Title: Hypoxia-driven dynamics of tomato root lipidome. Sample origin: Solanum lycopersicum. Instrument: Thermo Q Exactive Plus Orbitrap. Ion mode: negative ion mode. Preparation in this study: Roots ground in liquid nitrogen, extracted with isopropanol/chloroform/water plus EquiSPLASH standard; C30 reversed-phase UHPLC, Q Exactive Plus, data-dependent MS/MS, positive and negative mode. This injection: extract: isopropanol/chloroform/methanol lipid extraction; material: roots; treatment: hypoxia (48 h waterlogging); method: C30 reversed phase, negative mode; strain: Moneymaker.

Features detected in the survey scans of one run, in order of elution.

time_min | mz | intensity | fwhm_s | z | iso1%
0.09 | 247.8794 | 8.7e4 | 14 | - | -
0.11 | 325.8958 | 7.7e4 | 12 | - | -
0.14 | 299.7762 | 1.4e5 | 23 | - | -
0.14 | 403.8234 | 1.1e5 | 19 | - | -
0.17 | 315.7710 | 1.2e5 | 19 | - | -
0.17 | 260.8989 | 1.0e5 | 29 | - | -
0.19 | 130.9277 | 3.0e5 | 10 | - | -
0.35 | 117.9177 | 4.9e5 | 13 | - | -
0.35 | 335.9122 | 7.7e4 | 34 | 1 | 34
0.38 | 115.9153 | 1.3e5 | 22 | - | -
0.40 | 130.9277 | 2.8e5 | 22 | - | -
0.45 | 115.8796 | 1.1e5 | 26 | - | -
0.45 | 116.8867 | 5.7e4 | 15 | - | -
0.46 | 160.9344 | 2.0e5 | 43 | - | -
0.46 | 116.9237 | 8.8e4 | 32 | - | -
0.60 | 117.9177 | 4.9e5 | 14 | - | -
0.61 | 115.8781 | 1.0e5 | 5 | - | -
0.61 | 144.8646 | 6.8e4 | 21 | - | -
0.63 | 225.8969 | 7.6e4 | 4 | - | -
0.63 | 217.8650 | 7.0e4 | 6 | - | -
0.65 | 144.9799 | 6.2e4 | 13 | - | -
0.69 | 115.9595 | 1.2e5 | 13 | - | -
0.69 | 144.9283 | 7.3e4 | 18 | - | -
0.69 | 112.9975 | 5.0e4 | 13 | - | -
0.72 | 106.0396 | 5.1e4 | 6 | - | -
0.74 | 160.8916 | 7.3e4 | 23 | - | -
0.74 | 146.9376 | 6.5e4 | 8 | - | -
0.74 | 219.8781 | 4.9e4 | 25 | - | -
0.76 | 340.8595 | 7.8e4 | 30 | - | -
0.76 | 332.8264 | 6.4e4 | 23 | - | -
0.76 | 222.8777 | 6.1e4 | 36 | - | -
0.76 | 159.8928 | 6.1e4 | 28 | - | -
0.79 | 146.9222 | 2.8e5 | 20 | 1 | 6
0.79 | 342.8549 | 2.2e5 | 20 | - | -
0.79 | 148.9379 | 8.4e4 | 36 | - | -
0.79 | 152.9774 | 5.4e4 | 17 | - | -
0.81 | 115.9607 | 8.4e4 | 7 | - | -
0.83 | 179.8914 | 3.8e5 | 4 | - | -
0.83 | 261.9141 | 3.2e5 | 15 | - | -
0.83 | 183.8971 | 2.5e5 | 12 | - | -
0.86 | 332.9921 | 4.2e5 | 13 | - | -
0.86 | 335.0987 | 2.2e5 | 9 | - | -
0.86 | 623.2402 | 2.1e5 | 13 | - | -
0.86 | 173.8681 | 1.6e5 | 7 | - | -
0.88 | 309.1192 | 5.0e5 | 13 | - | -
0.88 | 299.0903 | 4.7e5 | 9 | - | -
0.88 | 280.8268 | 4.7e5 | 6 | - | -
0.88 | 384.9354 | 4.5e5 | 9 | - | -
0.88 | 247.0458 | 4.3e5 | 9 | - | -
0.88 | 344.8201 | 4.3e5 | 6 | - | -
0.88 | 242.0242 | 4.0e5 | 11 | - | -
0.88 | 120.9263 | 4.0e5 | 9 | - | -
0.88 | 246.8737 | 4.0e5 | 9 | - | -
0.88 | 469.1935 | 3.9e5 | 14 | - | -
0.88 | 390.8805 | 3.9e5 | 6 | - | -
0.88 | 314.8616 | 3.9e5 | 8 | - | -
0.88 | 318.0902 | 3.8e5 | 9 | - | -
0.88 | 132.8666 | 3.8e5 | 9 | - | -
0.88 | 201.0761 | 3.8e5 | 14 | - | -
0.88 | 380.8518 | 3.8e5 | 8 | - | -
0.88 | 302.8356 | 3.8e5 | 6 | - | -
0.88 | 304.8326 | 3.7e5 | 9 | - | -
0.88 | 209.9886 | 3.6e5 | 11 | - | -
0.88 | 226.8159 | 3.6e5 | 8 | - | -
0.88 | 268.0311 | 3.6e5 | 8 | - | -
0.88 | 294.8037 | 3.6e5 | 6 | - | -
0.88 | 186.9174 | 3.4e5 | 9 | - | -
0.88 | 127.0364 | 3.4e5 | 14 | - | -
0.88 | 234.8477 | 3.3e5 | 6 | - | -
0.88 | 393.0770 | 3.2e5 | 8 | - | -
0.88 | 231.0506 | 3.2e5 | 8 | - | -
0.88 | 385.1141 | 3.1e5 | 11 | - | -
0.88 | 421.0910 | 3.1e5 | 8 | - | -
0.88 | 464.1480 | 3.0e5 | 6 | - | -
0.88 | 255.0276 | 2.9e5 | 9 | - | -
0.88 | 358.1301 | 2.9e5 | 14 | - | -
0.88 | 221.0297 | 2.8e5 | 9 | - | -
0.88 | 159.0288 | 2.7e5 | 14 | - | -
0.88 | 172.0242 | 2.6e5 | 13 | - | -
0.88 | 350.0507 | 2.6e5 | 6 | - | -
0.88 | 659.2166 | 2.5e5 | 6 | - | -
0.88 | 510.1536 | 2.4e5 | 8 | - | -
0.88 | 361.0696 | 2.3e5 | 6 | - | -
0.88 | 189.0033 | 2.2e5 | 8 | - | -
0.88 | 284.9614 | 2.1e5 | 6 | - | -
0.88 | 433.1504 | 2.0e5 | 13 | - | -
0.88 | 421.1630 | 1.9e5 | 6 | - | -
0.88 | 309.0465 | 1.8e5 | 6 | - | -
0.88 | 286.9596 | 1.8e5 | 8 | - | -
0.88 | 248.0927 | 1.7e5 | 9 | - | -
0.88 | 139.0058 | 1.4e5 | 6 | - | -
0.88 | 393.0498 | 1.4e5 | 13 | - | -
0.88 | 559.1282 | 1.4e5 | 8 | - | -
0.88 | 185.0059 | 1.3e5 | 6 | - | -
0.88 | 326.1246 | 1.3e5 | 6 | - | -
0.88 | 158.9676 | 1.0e5 | 7 | - | -
0.91 | 358.0828 | 5.2e5 | 11 | - | -
0.91 | 237.0250 | 4.8e5 | 11 | - | -
0.91 | 112.9449 | 4.8e5 | 9 | - | -
0.91 | 112.9884 | 4.8e5 | 14 | - | -
